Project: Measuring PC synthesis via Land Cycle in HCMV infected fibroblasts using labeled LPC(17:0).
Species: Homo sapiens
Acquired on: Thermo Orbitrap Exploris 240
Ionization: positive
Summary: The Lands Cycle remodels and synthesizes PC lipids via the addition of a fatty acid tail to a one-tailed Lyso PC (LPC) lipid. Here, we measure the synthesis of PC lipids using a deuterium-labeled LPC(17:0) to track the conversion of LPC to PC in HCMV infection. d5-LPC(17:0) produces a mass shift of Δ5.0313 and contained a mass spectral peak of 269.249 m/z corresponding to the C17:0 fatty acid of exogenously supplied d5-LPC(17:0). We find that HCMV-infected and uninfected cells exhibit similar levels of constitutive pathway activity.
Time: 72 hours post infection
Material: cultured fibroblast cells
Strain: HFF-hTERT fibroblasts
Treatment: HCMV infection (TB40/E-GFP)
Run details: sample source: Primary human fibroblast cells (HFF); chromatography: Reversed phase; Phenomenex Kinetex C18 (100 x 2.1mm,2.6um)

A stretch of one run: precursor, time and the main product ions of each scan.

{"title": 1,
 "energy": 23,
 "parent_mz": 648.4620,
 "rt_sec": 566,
 "mz": [441.2929, 648.4620],
 "I": [1, 100]}

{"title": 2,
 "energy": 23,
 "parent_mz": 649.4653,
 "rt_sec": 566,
 "mz": [442.2953, 443.2978, 649.4651],
 "I": [1, 1, 100]}

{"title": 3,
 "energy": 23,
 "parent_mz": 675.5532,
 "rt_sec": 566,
 "mz": [675.5527],
 "I": [100]}

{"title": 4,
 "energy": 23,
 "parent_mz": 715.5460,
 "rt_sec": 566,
 "mz": [90.9768, 363.2876, 647.5582, 648.5634, 715.5419],
 "I": [5, 2, 100, 3, 12]}

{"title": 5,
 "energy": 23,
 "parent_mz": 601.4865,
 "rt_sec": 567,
 "mz": [92.9998, 164.8948, 165.7914, 171.1970, 198.9900, 210.9905, 213.0055, 229.0017, 233.2328, 265.0739, 267.0892, 279.0894, 281.1050, 283.0839, 295.2015, 297.1004, 354.2832, 431.1872, 435.2761, 449.2939, 451.2718, 459.5587, 546.5068, 601.4841],
 "I": [1, 1, 1, 1, 1, 1, 1, 4, 1, 1, 2, 1, 5, 2, 1, 2, 1, 1, 1, 1, 1, 1, 1, 100]}

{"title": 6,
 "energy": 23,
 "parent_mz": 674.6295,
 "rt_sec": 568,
 "mz": [89.0597, 133.0861, 159.1603, 314.8141, 660.6033],
 "I": [100, 86, 48, 47, 93]}

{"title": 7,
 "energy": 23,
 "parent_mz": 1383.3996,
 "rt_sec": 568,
 "mz": [149.0451, 221.0845, 225.0434, 237.0793, 238.0799, 239.0740, 239.0952, 281.0512, 285.0110, 299.0615, 313.7719, 341.0193, 355.0701, 356.0703, 357.0693, 359.0295, 360.0282, 371.1012, 372.1043, 429.0895, 430.0894, 431.0859, 445.1188, 860.9919, 1140.1315, 1310.2501],
 "I": [12, 17, 9, 48, 14, 6, 10, 17, 8, 27, 6, 12, 100, 36, 19, 30, 7, 17, 9, 43, 16, 12, 7, 7, 8, 8]}

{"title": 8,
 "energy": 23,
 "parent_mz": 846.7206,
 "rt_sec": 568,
 "mz": [149.0450, 167.0556, 184.0733, 209.1540, 221.0843, 222.0844, 225.0427, 239.0950, 240.0958, 281.0521, 295.1031, 296.1038, 299.0619, 313.1146, 355.0703, 369.1219, 369.1504, 370.1237, 506.8972, 545.4203, 547.4354, 548.4379, 549.4523, 573.4485, 575.5038, 603.5343, 661.6118, 705.6672],
 "I": [9, 5, 59, 6, 37, 2, 16, 37, 7, 5, 42, 8, 14, 5, 6, 34, 2, 8, 2, 10, 100, 2, 12, 4, 4, 39, 13, 3]}

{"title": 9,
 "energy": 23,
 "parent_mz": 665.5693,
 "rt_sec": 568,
 "mz": [80.0424, 81.9931, 197.9755, 283.8872, 322.2311, 349.2483, 432.1851, 459.4427, 468.2191, 552.3287, 553.3344, 563.1900, 608.3945, 609.3983, 648.6653, 665.5692],
 "I": [1, 1, 1, 1, 1, 1, 1, 1, 1, 1, 2, 1, 1, 4, 1, 100]}

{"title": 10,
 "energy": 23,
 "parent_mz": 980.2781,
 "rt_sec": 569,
 "mz": [102.1278, 131.9585, 149.0450, 167.0555, 221.0843, 225.0428, 227.0222, 239.0948, 281.0507, 285.0105, 295.1019, 299.0616, 339.0945, 341.0188, 355.0699, 356.0699, 359.0282, 369.1227, 415.0367, 429.0885, 430.0877, 489.0548, 503.1071, 563.0753, 711.8163, 894.6917, 895.6971, 922.7059],
 "I": [8, 3, 12, 10, 41, 17, 4, 37, 28, 3, 16, 88, 4, 11, 95, 3, 38, 10, 32, 100, 4, 5, 40, 4, 3, 8, 7, 4]}

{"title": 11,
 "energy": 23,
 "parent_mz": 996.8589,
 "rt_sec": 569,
 "mz": [135.9388, 183.7940, 184.0739, 300.8464, 308.9104, 464.3895, 597.4874, 877.7368],
 "I": [49, 50, 69, 52, 49, 58, 55, 100]}

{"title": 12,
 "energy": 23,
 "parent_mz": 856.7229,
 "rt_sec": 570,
 "mz": [99.0807, 102.1278, 184.0733, 227.2006, 255.2315, 271.2269, 369.2999, 397.3313, 425.3257, 425.3624, 425.3972, 453.3931, 513.4167, 541.4485, 573.4493, 574.4551, 611.4901, 639.5185, 667.5503, 668.5548, 695.5814, 696.5853, 715.6598, 723.6150, 769.4759, 856.7162],
 "I": [2, 9, 61, 5, 6, 2, 15, 44, 3, 44, 3, 15, 3, 3, 3, 3, 4, 26, 100, 2, 84, 3, 5, 2, 4, 17]}

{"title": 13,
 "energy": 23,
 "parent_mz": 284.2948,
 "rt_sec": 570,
 "mz": [252.1151, 284.2946],
 "I": [1, 100]}

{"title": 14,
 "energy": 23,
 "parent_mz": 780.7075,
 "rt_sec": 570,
 "mz": [85.1014, 102.1276, 225.2221, 479.3732, 494.7970, 507.4020, 577.6726, 579.5332, 597.4221],
 "I": [4, 100, 2, 6, 2, 11, 2, 4, 2]}

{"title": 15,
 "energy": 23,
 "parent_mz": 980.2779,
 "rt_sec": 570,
 "mz": [149.0452, 221.0846, 225.0430, 226.0439, 239.0958, 240.0961, 281.0510, 282.0519, 295.1041, 299.0619, 300.0621, 301.0586, 355.0698, 356.0711, 357.0680, 358.0691, 359.0279, 360.0299, 361.0275, 416.0384, 417.0348, 429.0890, 430.0899, 431.0874, 432.0868, 504.1089, 505.1054, 506.1063],
 "I": [22, 47, 30, 12, 38, 14, 40, 16, 17, 100, 48, 44, 100, 55, 48, 21, 38, 20, 22, 24, 20, 70, 72, 66, 30, 31, 31, 25]}

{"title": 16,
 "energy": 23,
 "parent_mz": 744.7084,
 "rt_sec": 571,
 "mz": [123.9744, 184.0736, 197.8024, 225.2831, 276.2021, 326.3560, 405.3113, 423.1877, 433.8816, 603.5341],
 "I": [30, 100, 31, 33, 27, 31, 29, 45, 28, 38]}

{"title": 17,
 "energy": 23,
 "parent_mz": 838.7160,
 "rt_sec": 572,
 "mz": [102.1279, 111.0724, 142.9460, 184.0733, 204.9228, 207.9987, 215.9964, 369.3009, 424.7723, 475.3792, 491.3738, 493.3894, 507.4048, 509.3844, 539.4304, 575.5042, 603.5342, 633.5838, 649.5741, 653.5502, 655.6244, 677.6069, 757.6315, 779.6138, 789.6616, 803.6757],
 "I": [11, 9, 10, 18, 10, 25, 10, 12, 10, 37, 29, 29, 100, 26, 19, 22, 51, 15, 11, 36, 16, 25, 65, 35, 17, 21]}

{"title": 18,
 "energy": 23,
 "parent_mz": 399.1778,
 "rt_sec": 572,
 "mz": [116.1071, 134.1175, 225.2825, 380.3518, 381.3557, 399.1777],
 "I": [1, 2, 1, 2, 2, 100]}

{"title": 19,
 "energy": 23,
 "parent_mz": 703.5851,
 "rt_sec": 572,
 "mz": [184.0731, 214.9862, 703.5837],
 "I": [1, 1, 100]}

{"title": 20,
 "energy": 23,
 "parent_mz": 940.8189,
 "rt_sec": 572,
 "mz": [102.1277],
 "I": [100]}

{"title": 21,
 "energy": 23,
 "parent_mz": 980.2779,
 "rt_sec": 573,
 "mz": [149.0448, 221.0846, 239.0953, 240.0970, 281.0519, 282.0518, 299.0620, 300.0636, 301.0585, 302.0604, 355.0691, 356.0718, 357.0676, 358.0682, 359.0294, 359.0672, 360.0295, 361.0273, 362.0257, 416.0364, 417.0338, 429.0887, 430.0894, 431.0869, 432.0860, 433.0860, 505.1069, 506.1052],
 "I": [23, 44, 45, 23, 40, 25, 92, 43, 74, 25, 61, 56, 87, 31, 34, 22, 24, 42, 24, 25, 48, 81, 54, 100, 41, 26, 36, 34]}

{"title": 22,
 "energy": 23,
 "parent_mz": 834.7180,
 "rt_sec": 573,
 "mz": [96.0846, 184.0729, 207.0220, 223.1698, 264.7198, 290.1880, 300.1243, 337.1071, 355.0706, 356.0708, 357.0682, 533.4195, 535.4352, 561.4512, 577.5186, 605.5506, 704.5888, 745.8147, 747.4892, 802.6623],
 "I": [5, 7, 5, 12, 5, 5, 5, 5, 17, 14, 13, 30, 100, 94, 66, 7, 17, 5, 69, 7]}

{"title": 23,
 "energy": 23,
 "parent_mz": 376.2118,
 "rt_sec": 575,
 "mz": [114.9106, 127.8499, 172.8864, 191.1064, 209.1173, 290.1882, 376.2083],
 "I": [41, 50, 39, 89, 100, 47, 68]}

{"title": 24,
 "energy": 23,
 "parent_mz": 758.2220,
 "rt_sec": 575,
 "mz": [167.0561, 184.0733, 207.2452, 221.0843, 225.0429, 239.0941, 261.2219, 281.0511, 295.1032, 299.0618, 341.0177, 355.0693, 359.0281, 415.0369, 429.0888, 461.3281, 461.3629, 463.3788, 475.3792, 503.1071, 597.4866, 690.5687, 699.5979, 715.6292, 716.6303, 739.6232, 741.6056, 758.2222],
 "I": [6, 63, 6, 14, 6, 23, 7, 35, 14, 100, 8, 50, 24, 29, 80, 9, 45, 46, 9, 87, 47, 6, 10, 13, 15, 11, 8, 41]}

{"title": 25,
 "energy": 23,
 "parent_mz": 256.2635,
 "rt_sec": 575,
 "mz": [256.1848, 256.2632],
 "I": [1, 100]}

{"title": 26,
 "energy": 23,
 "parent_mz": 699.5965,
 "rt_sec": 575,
 "mz": [81.0698, 83.0856, 85.1012, 97.1012, 105.0005, 111.1169, 155.1432, 271.2271, 397.3312, 398.3347, 425.3625, 426.3658, 429.3029, 453.3939, 454.3970, 481.4253, 482.4284, 509.4562, 510.4597, 537.4868, 538.4907, 643.5864, 657.6026, 699.5934],
 "I": [3, 3, 4, 3, 20, 3, 3, 2, 21, 24, 18, 24, 10, 21, 32, 24, 42, 39, 100, 17, 51, 8, 5, 9]}

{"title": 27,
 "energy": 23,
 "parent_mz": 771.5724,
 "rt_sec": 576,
 "mz": [88.1120, 610.5117, 703.5840, 704.5891],
 "I": [7, 2, 100, 3]}

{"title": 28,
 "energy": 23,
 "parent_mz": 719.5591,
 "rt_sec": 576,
 "mz": [184.0735, 311.9017, 431.1115, 701.6984, 719.5629],
 "I": [19, 12, 13, 13, 100]}

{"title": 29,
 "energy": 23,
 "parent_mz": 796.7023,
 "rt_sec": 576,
 "mz": [102.1279, 116.1071, 184.0734, 467.3724, 495.4042, 496.4094, 523.4343, 607.5664, 674.0403],
 "I": [3, 2, 3, 8, 100, 3, 14, 42, 2]}

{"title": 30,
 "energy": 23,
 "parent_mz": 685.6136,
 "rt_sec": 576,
 "mz": [85.1012, 171.0140, 221.0842, 225.0434, 239.0953, 338.3414, 341.0174, 348.3260, 355.0699, 356.0707, 357.0670, 359.0283, 360.0287, 361.0252, 384.3195, 391.3056, 412.3502, 429.0888, 430.0892, 431.0869, 439.3786, 440.3815, 467.4084, 468.4129, 495.4400, 496.4437, 625.5753, 643.5869],
 "I": [10, 6, 9, 6, 10, 9, 6, 10, 26, 28, 12, 19, 18, 7, 9, 20, 7, 47, 71, 29, 5, 9, 6, 13, 11, 25, 18, 100]}
